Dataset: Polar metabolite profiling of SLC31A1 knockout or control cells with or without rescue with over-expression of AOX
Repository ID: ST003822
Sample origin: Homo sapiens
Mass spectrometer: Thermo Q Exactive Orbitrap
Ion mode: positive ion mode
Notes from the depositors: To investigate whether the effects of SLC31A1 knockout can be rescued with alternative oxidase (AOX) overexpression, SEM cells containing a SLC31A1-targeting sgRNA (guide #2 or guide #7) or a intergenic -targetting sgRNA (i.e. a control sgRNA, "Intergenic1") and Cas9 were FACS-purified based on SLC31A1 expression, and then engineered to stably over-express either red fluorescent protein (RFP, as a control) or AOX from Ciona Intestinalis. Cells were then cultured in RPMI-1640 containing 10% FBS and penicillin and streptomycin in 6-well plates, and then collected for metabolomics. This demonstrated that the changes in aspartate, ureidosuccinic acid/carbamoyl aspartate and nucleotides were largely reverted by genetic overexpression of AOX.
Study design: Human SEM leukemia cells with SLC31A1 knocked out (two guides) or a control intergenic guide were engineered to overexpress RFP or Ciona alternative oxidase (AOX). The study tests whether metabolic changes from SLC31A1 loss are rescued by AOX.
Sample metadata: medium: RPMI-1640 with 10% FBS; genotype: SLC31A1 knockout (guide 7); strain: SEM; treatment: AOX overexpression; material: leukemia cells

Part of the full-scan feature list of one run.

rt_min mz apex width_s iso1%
9.39 355.067 5.2e5 13 -
9.39 130.055 4.9e5 15 -
9.41 148.060 1.2e8 13 0
9.41 584.144 1.9e6 12 31
9.41 136.064 1.0e6 10 -
9.41 144.077 9.7e5 13 -
9.41 459.072 7.5e5 27 21
9.41 139.123 5.2e5 189 -
9.41 130.045 4.9e5 15 -
9.43 216.063 1.2e6 12 -
9.46 419.081 2.1e6 16 18
9.48 437.091 9.4e5 31 -
9.48 454.118 7.6e5 18 23
9.51 339.107 5.8e5 12 20
9.53 367.138 1.5e7 9 11
9.53 98.984 7.8e5 7 -
9.56 184.073 4.0e8 16 6
9.56 262.050 5.5e6 19 4
9.56 125.000 2.9e6 9 3
9.56 206.055 2.3e6 15 6
9.56 185.071 1.1e6 9 -
9.56 159.076 9.5e5 13 -
9.56 86.096 4.4e5 16 -
9.58 688.129 3.3e6 12 29
9.58 176.103 9.1e5 16 -
9.58 398.081 8.4e5 9 -
9.58 710.112 5.0e5 12 30
9.58 691.133 4.6e5 12 19
9.61 477.080 1.5e6 28 29
9.61 139.055 5.3e5 13 -
9.63 505.069 2.8e7 15 20
9.63 508.072 3.1e6 15 20
9.63 399.143 2.5e6 18 18
9.63 131.118 1.3e6 22 8
9.63 527.051 7.2e5 15 24
9.66 321.092 3.0e6 18 14
9.66 184.067 2.0e6 19 -
9.71 83.060 9.1e5 164 -
9.73 173.021 2.6e6 12 3
9.73 320.060 8.3e5 22 13
9.76 303.081 1.1e6 15 12
9.76 136.061 5.1e5 7 -
9.78 250.092 3.1e6 13 11
9.78 294.082 6.7e5 19 -
9.81 230.066 6.8e6 15 10
9.81 611.097 6.6e5 13 20
9.86 428.035 2.9e7 15 11
9.86 136.062 1.8e6 30 -
9.86 855.058 1.1e6 12 27
9.86 450.018 9.1e5 28 14
9.86 491.032 4.5e5 16 22
9.88 166.071 6.0e7 19 6
9.88 320.108 1.9e6 15 9
9.88 120.066 1.1e6 34 5
9.88 171.149 1.0e6 715 -
9.88 245.113 6.0e5 12 12
9.91 296.063 2.4e6 15 8
9.91 348.068 4.5e5 27 -
9.93 608.088 1.6e6 13 20
9.96 204.086 5.1e5 18 -
10.03 293.098 4.1e6 31 11
10.06 360.113 9.8e5 26 13
10.11 337.087 4.6e6 15 11
10.11 291.082 7.4e5 12 13
10.13 248.076 4.6e5 15 -
10.18 349.053 5.6e5 12 13
10.38 263.124 4.9e5 14 10
10.41 335.073 6.4e5 11 11
10.48 364.098 1.3e6 29 11
10.54 139.123 4.9e5 352 -
10.56 342.102 9.5e5 18 13
10.59 340.086 1.6e6 15 12
10.59 393.102 1.1e6 18 14
10.61 249.060 5.1e5 12 -
10.66 226.056 7.7e5 17 -
10.66 231.011 6.8e5 18 8
10.71 387.064 4.4e5 29 -
10.74 210.061 2.7e6 14 7
10.74 335.058 4.6e5 15 13
10.76 365.081 1.1e7 24 13
10.76 584.087 8.3e5 14 17
10.76 382.077 6.2e5 23 -
10.79 508.002 9.8e5 18 13
10.84 405.008 2.8e6 15 11
10.84 422.035 2.4e6 15 9
10.91 177.051 1.4e6 12 5
10.91 291.130 1.2e6 12 11
10.91 134.045 1.0e6 12 5
10.94 364.065 1.4e6 14 -
11.01 470.113 5.4e5 18 20
11.04 184.108 9.3e6 73 9
11.04 362.119 2.6e6 12 14
11.07 360.113 1.4e6 14 11
11.07 365.068 9.8e5 15 -
11.07 307.065 7.0e5 15 11
11.09 305.097 9.7e5 12 13
11.14 277.103 4.5e5 11 11
11.19 404.024 1.5e6 17 9
11.37 347.071 2.4e6 18 12
11.37 364.098 1.9e6 14 12
